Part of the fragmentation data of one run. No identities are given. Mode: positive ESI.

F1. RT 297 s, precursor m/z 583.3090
peaks = [(83.054,46),(86.096,46),(113.043,88),(136.062,44),(138.083,40),(146.059,44),(166.091,70),(184.082,48),(186.172,48),(243.117,36),(248.122,43),(277.201,76),(279.208,36),(287.057,51),(296.097,64),(333.118,40),(356.153,95),(383.170,48),(389.140,64),(401.249,75),(406.119,56),(406.216,49),(407.045,55),(412.186,38),(412.233,96),(434.216,39),(437.228,48),(451.158,64),(457.108,39),(493.105,67),(509.786,37),(521.119,67),(522.100,49),(527.705,38),(538.267,46),(547.190,100)]

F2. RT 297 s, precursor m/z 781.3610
peaks = [(587.295,2),(662.981,1),(749.342,100),(750.344,35),(751.342,2),(781.366,77)]

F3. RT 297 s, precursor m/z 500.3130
peaks = [(114.095,44),(142.098,37),(147.119,58),(169.168,39),(189.115,47),(193.139,42),(207.065,41),(215.078,38),(216.107,71),(249.139,53),(255.070,47),(272.088,65),(274.178,47),(291.062,64),(303.236,41),(305.094,74),(307.094,53),(310.103,46),(313.051,58),(316.164,35),(326.143,52),(326.174,58),(330.108,48),(334.108,48),(363.071,57),(380.109,37),(388.153,35),(411.301,38),(421.677,41),(482.152,60),(482.299,38),(483.091,55),(483.119,43),(483.195,100),(483.239,44),(500.310,66)]

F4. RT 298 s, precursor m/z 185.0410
peaks = [(113.037,1),(115.054,4),(115.060,2),(130.063,3),(130.070,4),(140.050,39),(141.043,2),(141.054,6),(142.069,1),(143.071,3),(156.076,1),(157.077,2),(158.099,1),(166.059,1),(167.061,100),(168.066,13),(168.076,3)]

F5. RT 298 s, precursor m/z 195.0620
peaks = [(65.038,15),(69.037,17),(77.038,18),(81.072,15),(91.056,61),(92.043,30),(92.051,100),(92.058,83),(92.966,9),(93.062,12),(97.034,11),(97.039,13),(103.056,9),(107.090,19),(114.092,31),(117.063,11),(121.065,10),(121.099,16),(124.078,10),(129.077,10),(135.114,10),(140.052,14),(149.054,11),(152.070,18),(154.878,11),(155.043,11),(164.011,11),(165.076,37),(166.069,16),(167.083,18),(168.083,14),(180.075,15),(180.094,35),(180.106,15),(181.083,15),(181.094,14)]

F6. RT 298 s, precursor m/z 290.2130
peaks = [(82.071,12),(83.091,10),(93.066,14),(98.096,80),(105.067,14),(105.073,30),(107.088,24),(108.079,15),(117.070,17),(119.087,45),(121.106,14),(131.088,100),(133.101,45),(134.100,25),(135.077,13),(145.101,32),(147.117,12),(148.116,15),(149.100,16),(150.125,33),(150.131,76),(150.142,12),(157.106,11),(160.112,15),(162.136,11),(173.134,48),(175.140,13),(175.149,28),(176.155,11),(190.153,13),(190.161,25),(192.144,11),(208.173,42),(209.141,17),(209.174,13),(290.212,12)]

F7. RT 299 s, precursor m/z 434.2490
peaks = [(114.091,3),(115.088,3),(124.045,3),(135.115,3),(144.099,4),(144.113,3),(153.131,6),(178.098,4),(180.079,3),(199.134,3),(215.070,3),(230.151,3),(236.150,100),(237.149,3),(238.157,3),(240.084,5),(252.187,3),(255.069,2),(276.090,3),(277.149,3),(333.180,3),(335.118,3),(335.210,3),(353.212,3),(356.261,3),(370.779,6),(372.265,4),(373.164,3),(398.258,5),(402.155,3),(402.919,3),(416.262,64),(416.282,16),(417.246,6),(417.271,7),(434.243,7)]

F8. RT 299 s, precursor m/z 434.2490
peaks = [(100.111,3),(109.107,3),(113.069,2),(121.102,3),(130.072,3),(144.102,8),(144.112,3),(159.117,3),(171.101,7),(202.093,4),(206.090,3),(211.155,2),(236.152,100),(245.192,5),(251.153,3),(252.067,4),(253.104,3),(279.092,5),(292.065,3),(301.192,5),(308.181,5),(317.224,3),(327.684,2),(329.143,3),(334.163,4),(362.213,4),(375.190,3),(391.228,8),(397.233,3),(416.139,3),(416.266,69),(417.186,4),(417.250,4),(417.271,9),(417.292,5),(434.254,16)]

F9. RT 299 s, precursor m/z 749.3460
peaks = [(161.066,37),(185.130,31),(221.175,49),(227.101,39),(250.112,38),(259.102,72),(347.192,30),(362.226,30),(392.181,70),(465.105,50),(484.290,31),(493.689,59),(523.374,32),(539.274,55),(542.356,33),(572.162,31),(572.283,30),(574.069,36),(586.167,30),(586.295,33),(587.315,37),(587.346,100),(595.763,33),(638.180,32),(662.336,30),(673.729,77),(698.769,30),(701.772,43),(704.295,48),(706.475,57),(719.223,68),(732.024,66),(732.286,35),(732.348,42),(740.262,30),(744.999,44)]

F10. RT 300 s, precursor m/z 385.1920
peaks = [(81.073,14),(91.055,31),(114.096,14),(119.050,19),(120.076,19),(122.105,16),(133.063,17),(133.070,16),(136.081,33),(150.122,16),(161.060,100),(162.054,16),(163.065,14),(167.094,19),(217.073,14),(217.089,19),(227.180,21),(228.073,14),(230.177,16),(234.068,20),(275.175,27),(276.050,24),(281.134,17),(285.138,16),(288.092,14),(293.102,16),(304.179,19),(310.177,27),(323.207,22),(325.183,14),(350.143,19),(367.213,20),(368.121,16),(368.219,20),(368.232,36),(385.190,35)]

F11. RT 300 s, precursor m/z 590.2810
peaks = [(104.107,41),(104.112,13),(157.112,11),(187.108,17),(198.160,10),(205.052,15),(215.085,10),(215.106,15),(226.125,15),(268.116,17),(272.137,11),(298.061,18),(299.143,11),(309.072,12),(312.092,18),(321.109,11),(346.219,17),(358.375,17),(363.141,13),(389.099,19),(391.251,14),(393.192,18),(395.110,15),(407.239,38),(411.140,11),(420.950,14),(529.205,11),(531.235,100),(532.238,23),(538.291,11),(542.227,21),(542.257,13),(559.303,15),(560.297,11),(561.198,13),(573.231,13)]

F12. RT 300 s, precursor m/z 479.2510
peaks = [(97.065,27),(114.093,41),(124.080,38),(126.098,29),(128.070,34),(137.070,31),(156.086,47),(163.086,27),(205.079,36),(213.129,38),(215.142,58),(220.138,100),(223.143,40),(238.222,32),(263.174,29),(265.119,70),(267.148,45),(283.099,40),(286.194,80),(330.192,27),(343.213,43),(349.733,27),(351.736,98),(359.770,41),(360.814,61),(364.104,67),(377.200,44),(380.240,47),(382.205,42),(387.148,29),(399.086,36),(408.277,36),(432.249,41),(435.130,45),(437.211,36),(462.281,57)]

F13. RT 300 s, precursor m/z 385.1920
peaks = [(91.053,16),(91.059,29),(119.053,13),(133.064,21),(148.064,11),(150.131,9),(160.089,10),(161.061,100),(169.098,8),(171.103,8),(173.019,8),(178.092,9),(183.058,8),(183.105,23),(184.075,14),(202.141,7),(214.028,8),(219.145,15),(226.139,13),(229.132,21),(230.168,10),(232.195,8),(240.064,9),(250.118,7),(275.143,8),(286.142,9),(286.207,8),(288.190,9),(294.224,10),(304.158,7),(313.074,9),(324.257,8),(327.169,8),(328.243,8),(367.212,13),(368.150,10)]

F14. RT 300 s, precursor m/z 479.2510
peaks = [(113.079,21),(114.091,35),(137.071,25),(157.098,19),(161.074,23),(167.094,27),(207.067,19),(253.074,20),(257.100,23),(257.121,18),(265.110,27),(285.030,27),(287.713,19),(295.132,16),(307.119,22),(326.147,23),(348.151,16),(349.126,18),(364.242,21),(393.096,18),(396.174,22),(398.163,27),(408.282,32),(419.071,38),(419.208,23),(434.146,16),(436.216,17),(444.276,24),(461.083,16),(461.223,20),(461.241,16),(461.277,34),(462.235,20),(462.262,61),(462.288,28),(479.255,100)]

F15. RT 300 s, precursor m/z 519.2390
peaks = [(70.074,40),(150.028,37),(157.094,32),(190.090,32),(221.061,32),(225.108,53),(239.160,87),(248.188,45),(268.721,76),(275.199,32),(279.125,37),(326.235,61),(355.094,37),(361.166,37),(366.185,56),(373.218,30),(383.175,31),(391.179,32),(392.220,30),(393.203,89),(393.246,51),(404.688,37),(406.731,32),(415.144,35),(429.452,32),(435.993,46),(436.334,49),(457.225,32),(459.262,35),(459.690,35),(475.261,53),(475.273,96),(476.276,67),(488.208,32),(501.258,100),(510.297,34)]

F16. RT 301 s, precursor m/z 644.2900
peaks = [(165.107,2),(290.072,2),(293.108,2),(323.133,3),(323.147,2),(324.134,7),(325.141,2),(341.141,3),(351.124,3),(356.162,5),(368.151,3),(369.147,2),(374.171,2),(386.162,2),(387.188,2),(419.203,2),(427.185,2),(448.127,2),(448.183,2),(469.199,3),(476.681,2),(484.186,2),(489.216,7),(505.033,2),(514.778,2),(547.733,2),(582.185,2),(612.282,100),(613.271,10),(613.292,24),(615.655,2),(621.206,2),(626.371,2),(627.335,2),(635.250,2),(644.298,16)]

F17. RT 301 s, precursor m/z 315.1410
peaks = [(56.062,13),(91.053,24),(91.059,19),(122.095,25),(123.120,16),(132.086,36),(135.098,15),(135.107,39),(140.111,17),(146.085,20),(149.110,62),(161.106,96),(161.115,75),(162.113,47),(163.086,21),(178.108,79),(178.122,18),(198.057,20),(207.108,25),(208.128,16),(224.147,19),(231.189,23),(236.130,40),(236.147,69),(251.152,100),(252.192,16),(253.165,91),(253.175,60),(254.166,24),(254.179,29),(256.162,15),(269.168,51),(297.076,26),(297.154,25),(298.076,15),(298.103,16)]

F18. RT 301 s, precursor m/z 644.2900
peaks = [(86.096,2),(165.105,6),(182.125,2),(204.065,2),(222.063,2),(314.156,2),(324.140,11),(348.150,2),(356.161,6),(357.162,4),(367.219,2),(368.156,4),(386.161,2),(395.119,1),(418.190,2),(419.829,2),(448.179,2),(461.187,3),(465.759,3),(469.211,2),(489.207,6),(490.227,2),(521.246,2),(583.317,3),(595.271,3),(600.979,2),(601.162,2),(605.291,2),(609.067,3),(612.283,100),(613.287,36),(614.307,2),(623.348,3),(626.200,2),(639.682,2),(641.270,2)]

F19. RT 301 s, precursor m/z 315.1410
peaks = [(91.056,30),(100.114,10),(104.105,9),(120.083,14),(120.089,17),(122.095,24),(124.114,8),(132.081,18),(134.100,14),(135.105,44),(148.979,13),(149.105,10),(149.113,20),(158.111,9),(161.110,41),(161.117,41),(162.121,9),(163.092,9),(166.081,10),(170.063,12),(177.106,10),(178.110,18),(198.055,21),(204.165,10),(205.171,14),(216.149,8),(224.143,13),(225.158,9),(236.136,16),(236.151,45),(251.157,19),(253.170,100),(254.175,11),(272.190,13),(297.163,23),(298.246,9)]

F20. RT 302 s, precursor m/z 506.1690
peaks = [(94.066,14),(108.082,11),(116.051,15),(136.079,18),(138.094,34),(148.125,15),(155.116,16),(166.086,100),(166.101,18),(202.141,13),(207.074,13),(211.133,13),(243.118,12),(255.112,13),(265.094,13),(279.109,14),(288.240,16),(293.091,38),(294.097,20),(298.126,12),(303.175,12),(313.121,12),(335.113,20),(341.106,16),(341.123,30),(353.104,21),(353.121,20),(359.163,12),(400.176,18),(416.205,16),(460.174,13),(460.192,16),(461.193,13),(478.204,14),(489.187,14),(493.109,23)]

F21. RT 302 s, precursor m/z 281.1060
peaks = [(79.055,17),(79.059,9),(84.086,8),(99.055,14),(115.053,14),(115.061,23),(119.049,9),(126.133,8),(133.067,8),(133.101,13),(137.024,100),(137.035,19),(137.066,9),(137.082,9),(143.054,22),(145.099,9),(149.023,12),(158.066,14),(163.047,21),(171.049,77),(175.151,8),(197.068,8),(198.092,10),(199.140,22),(199.151,9),(200.145,9),(203.053,9),(221.163,9),(225.059,13),(225.102,8),(235.129,11),(236.130,18),(263.209,11),(266.067,10),(267.066,8),(281.102,8)]

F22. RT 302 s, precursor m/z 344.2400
peaks = [(72.085,52),(84.080,29),(94.066,29),(112.114,42),(112.120,35),(115.056,29),(117.073,26),(117.962,37),(121.067,27),(124.081,27),(133.072,54),(133.101,37),(138.117,81),(149.025,58),(151.121,26),(151.129,76),(153.118,65),(171.090,28),(171.110,30),(174.134,50),(181.063,36),(182.053,30),(189.134,42),(192.143,32),(201.073,55),(244.161,27),(263.173,44),(263.185,35),(269.040,27),(273.193,96),(273.205,100),(274.190,36),(287.140,34),(310.226,30),(326.165,40),(327.153,27)]

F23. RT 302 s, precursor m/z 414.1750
peaks = [(86.098,34),(87.046,21),(93.078,38),(100.079,21),(100.113,73),(101.121,33),(103.043,28),(114.092,68),(120.091,23),(122.029,27),(151.045,31),(151.087,24),(152.144,31),(156.106,28),(163.037,36),(163.046,100),(179.141,24),(220.093,22),(235.161,39),(243.154,22),(244.180,57),(269.229,30),(279.114,39),(281.128,23),(283.031,33),(315.052,44),(320.109,32),(326.177,30),(334.196,28),(341.246,25),(370.146,34),(371.209,32),(386.186,32),(396.260,26),(397.138,29),(397.191,24)]

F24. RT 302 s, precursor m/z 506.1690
peaks = [(84.060,42),(110.096,21),(136.046,22),(136.080,34),(138.090,37),(138.098,47),(140.070,19),(166.085,100),(166.093,57),(172.049,21),(173.051,26),(215.081,19),(254.069,20),(280.088,19),(313.122,29),(325.123,34),(335.092,27),(338.119,41),(340.114,45),(341.113,96),(341.132,22),(353.108,43),(374.198,24),(405.330,19),(407.254,38),(412.727,21),(417.191,23),(433.203,20),(438.065,22),(450.314,20),(462.253,24),(471.333,23),(478.190,20),(488.170,27),(488.191,27),(489.121,20)]

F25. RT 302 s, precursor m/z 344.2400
peaks = [(72.077,26),(93.069,38),(95.095,40),(99.067,34),(99.071,63),(109.061,31),(109.096,26),(114.059,26),(137.114,34),(162.114,29),(163.044,45),(178.121,27),(181.094,25),(185.030,32),(192.087,27),(193.043,24),(193.148,30),(213.080,34),(220.141,29),(221.095,39),(226.099,25),(238.169,24),(239.116,25),(252.077,50),(254.185,42),(263.138,30),(273.194,100),(273.205,89),(280.015,42),(284.223,51),(287.144,79),(299.173,24),(303.158,47),(316.211,38),(319.070,38),(327.249,25)]

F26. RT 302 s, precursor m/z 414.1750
peaks = [(91.062,10),(100.075,15),(100.110,12),(110.045,11),(114.061,10),(114.087,26),(114.094,48),(149.024,11),(150.095,13),(151.042,18),(152.042,10),(163.039,100),(164.047,11),(171.089,11),(177.130,11),(207.063,10),(213.078,10),(229.104,12),(249.132,11),(252.173,12),(264.081,14),(269.080,21),(283.170,10),(297.160,13),(301.169,11),(333.161,11),(333.765,10),(342.143,10),(344.314,10),(380.197,12),(381.159,12),(396.260,13),(397.126,12),(397.233,18),(397.271,10),(411.261,21)]

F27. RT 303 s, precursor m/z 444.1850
peaks = [(140.036,2),(184.059,12),(251.138,13),(253.118,7),(279.137,4),(297.143,100),(298.148,8),(301.165,1),(348.677,1),(400.174,2),(400.188,4),(426.191,2),(426.208,3)]

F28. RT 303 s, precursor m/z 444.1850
peaks = [(154.083,1),(184.058,19),(188.069,1),(251.138,11),(252.148,1),(253.116,4),(253.129,1),(279.133,5),(297.142,100),(298.146,9),(382.177,1),(400.186,5),(426.200,1)]

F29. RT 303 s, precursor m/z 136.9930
peaks = [(50.018,13),(52.028,7),(53.040,8),(55.932,6),(69.002,18),(77.044,20),(81.033,100),(91.052,7),(91.055,15),(94.068,12),(96.960,5),(107.046,13),(108.070,11),(109.023,7),(120.077,7),(122.041,5)]

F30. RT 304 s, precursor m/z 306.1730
peaks = [(91.054,4),(122.061,5),(122.069,5),(123.067,16),(123.076,5),(130.068,4),(130.074,2),(131.086,2),(136.041,2),(136.076,20),(137.085,2),(148.077,3),(149.085,2),(157.100,2),(162.092,3),(164.110,3),(177.114,3),(177.123,3),(189.008,2),(190.010,5),(192.136,5),(193.140,2),(204.133,7),(204.142,29),(205.140,3),(206.121,2),(212.119,2),(225.098,2),(226.127,3),(247.222,2),(249.109,2),(250.141,4),(260.201,10),(288.198,100),(289.200,17),(289.213,7)]

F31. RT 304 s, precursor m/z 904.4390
peaks = [(118.133,1),(377.205,1),(381.235,1),(388.095,1),(406.276,1),(487.369,1),(562.217,1),(571.175,1),(600.284,4),(600.314,1),(601.297,2),(602.292,1),(607.493,1),(680.798,1),(723.228,1),(742.359,1),(756.738,1),(776.255,1),(787.412,2),(832.077,1),(853.367,1),(860.582,1),(866.391,1),(866.677,1),(872.410,11),(873.407,3),(873.433,2),(874.418,1),(904.434,100)]

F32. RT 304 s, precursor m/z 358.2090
peaks = [(55.058,35),(91.056,35),(97.072,45),(119.085,35),(120.091,27),(121.104,55),(131.055,28),(133.108,33),(134.108,26),(135.109,28),(149.064,25),(159.111,27),(161.061,52),(165.031,39),(177.073,32),(195.085,26),(204.041,25),(211.051,35),(219.125,26),(238.222,48),(253.081,43),(265.142,30),(266.163,44),(271.144,50),(276.206,28),(277.147,31),(277.159,50),(281.098,31),(294.227,45),(298.177,27),(312.229,100),(312.245,86),(313.237,52),(322.135,27),(330.089,26),(340.230,38)]

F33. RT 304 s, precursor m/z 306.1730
peaks = [(91.054,3),(122.057,2),(122.063,6),(123.066,13),(123.078,3),(133.100,3),(136.068,3),(136.079,10),(137.088,5),(143.087,2),(145.110,3),(149.095,3),(150.094,5),(157.108,2),(176.111,7),(177.113,6),(187.104,3),(189.007,6),(190.090,2),(192.141,5),(193.148,2),(204.139,27),(205.152,2),(214.123,2),(234.160,2),(245.209,2),(246.151,2),(250.154,2),(260.153,2),(260.166,3),(260.199,8),(260.214,2),(262.142,3),(288.197,100),(289.193,8),(289.204,8)]

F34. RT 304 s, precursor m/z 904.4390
peaks = [(256.082,1),(409.239,1),(411.270,2),(484.163,2),(495.242,1),(557.271,1),(568.267,2),(580.331,1),(600.292,2),(602.315,1),(636.132,1),(667.281,1),(689.267,1),(701.253,1),(733.282,1),(739.666,1),(743.296,3),(769.168,1),(769.913,2),(813.378,2),(828.300,2),(852.472,1),(860.333,1),(870.218,2),(872.389,5),(872.415,13),(873.389,3),(873.422,4),(874.233,1),(877.257,1),(886.371,1),(899.733,1),(904.435,100)]

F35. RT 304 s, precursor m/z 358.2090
peaks = [(114.096,19),(115.053,24),(118.073,24),(123.049,26),(125.005,17),(131.088,24),(133.105,40),(135.110,18),(137.096,25),(161.058,21),(161.070,20),(171.060,17),(185.075,26),(188.146,31),(204.048,23),(204.987,20),(224.140,29),(224.160,19),(238.165,23),(238.218,19),(256.183,23),(256.233,33),(272.213,30),(276.054,18),(276.120,30),(277.155,23),(285.181,18),(294.224,55),(298.171,22),(298.189,19),(312.231,100),(312.249,23),(313.235,60),(315.055,20),(317.139,20),(340.231,64)]

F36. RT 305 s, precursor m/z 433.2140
peaks = [(86.043,39),(100.119,25),(114.097,30),(122.028,30),(123.122,28),(127.039,44),(137.025,32),(182.051,28),(188.157,28),(203.120,33),(206.046,38),(206.082,35),(219.068,62),(223.137,32),(226.037,28),(229.045,34),(272.197,28),(300.153,47),(308.048,25),(318.186,36),(333.168,32),(335.130,33),(352.123,30),(352.137,29),(355.995,35),(372.179,39),(374.193,30),(375.121,26),(387.266,32),(389.194,50),(391.205,39),(397.279,27),(398.733,26),(415.168,100),(416.234,31),(416.345,27)]

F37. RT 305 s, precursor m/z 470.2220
peaks = [(69.036,3),(86.093,5),(86.101,4),(97.038,5),(104.108,15),(104.114,11),(161.065,5),(184.076,48),(209.087,3),(211.162,6),(217.160,3),(225.093,3),(252.117,3),(260.128,4),(275.073,4),(275.206,6),(282.141,4),(297.129,3),(306.117,4),(313.126,3),(318.130,4),(323.156,4),(335.097,100),(335.118,9),(341.154,7),(343.199,5),(372.155,4),(374.677,4),(408.254,5),(410.209,3),(439.239,4),(452.272,5),(453.105,3),(453.216,3),(453.254,7),(453.282,5)]

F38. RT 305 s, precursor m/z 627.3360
peaks = [(136.074,18),(175.072,19),(184.070,37),(184.078,100),(186.081,19),(201.127,16),(203.146,17),(252.159,42),(271.111,28),(283.113,18),(313.217,16),(328.172,17),(334.252,31),(344.177,15),(365.152,15),(400.178,20),(423.222,16),(427.232,27),(471.217,19),(477.134,15),(481.212,17),(483.295,17),(488.171,17),(502.144,20),(512.244,24),(518.263,17),(532.223,21),(537.146,16),(552.288,26),(570.087,15),(577.421,18),(596.241,22),(598.185,15),(609.391,43),(610.218,19),(618.977,16)]

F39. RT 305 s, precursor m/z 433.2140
peaks = [(103.059,41),(114.094,59),(127.034,47),(130.073,48),(136.082,31),(138.031,37),(149.031,46),(177.094,49),(197.118,45),(210.132,62),(212.166,31),(220.177,36),(221.110,32),(221.124,30),(253.125,41),(256.088,31),(262.089,100),(267.746,33),(268.171,35),(279.139,48),(283.067,37),(292.024,32),(298.188,31),(306.065,46),(316.133,31),(352.155,39),(360.737,37),(377.170,34),(380.234,37),(385.105,39),(388.207,36),(391.211,31),(393.157,35),(416.235,34),(416.274,40),(417.725,31)]

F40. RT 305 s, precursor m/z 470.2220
peaks = [(86.100,4),(104.107,19),(111.056,2),(135.118,2),(140.110,3),(156.108,2),(184.074,34),(185.078,2),(196.144,2),(204.068,4),(209.091,2),(233.062,2),(238.050,2),(250.115,2),(255.227,3),(266.063,2),(266.131,2),(275.210,2),(282.041,3),(301.134,3),(316.193,3),(323.183,3),(327.231,4),(329.188,3),(334.134,3),(335.097,100),(370.242,2),(383.184,2),(411.239,2),(434.184,3),(438.240,5),(452.209,4),(452.273,9),(452.289,3),(452.312,3),(453.312,2)]

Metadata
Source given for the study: cover crops
Preparation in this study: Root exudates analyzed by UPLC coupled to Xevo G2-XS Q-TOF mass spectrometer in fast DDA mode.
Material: root exudate
Study: CoverCrop RootExudates LCMS/MS DDA
Repository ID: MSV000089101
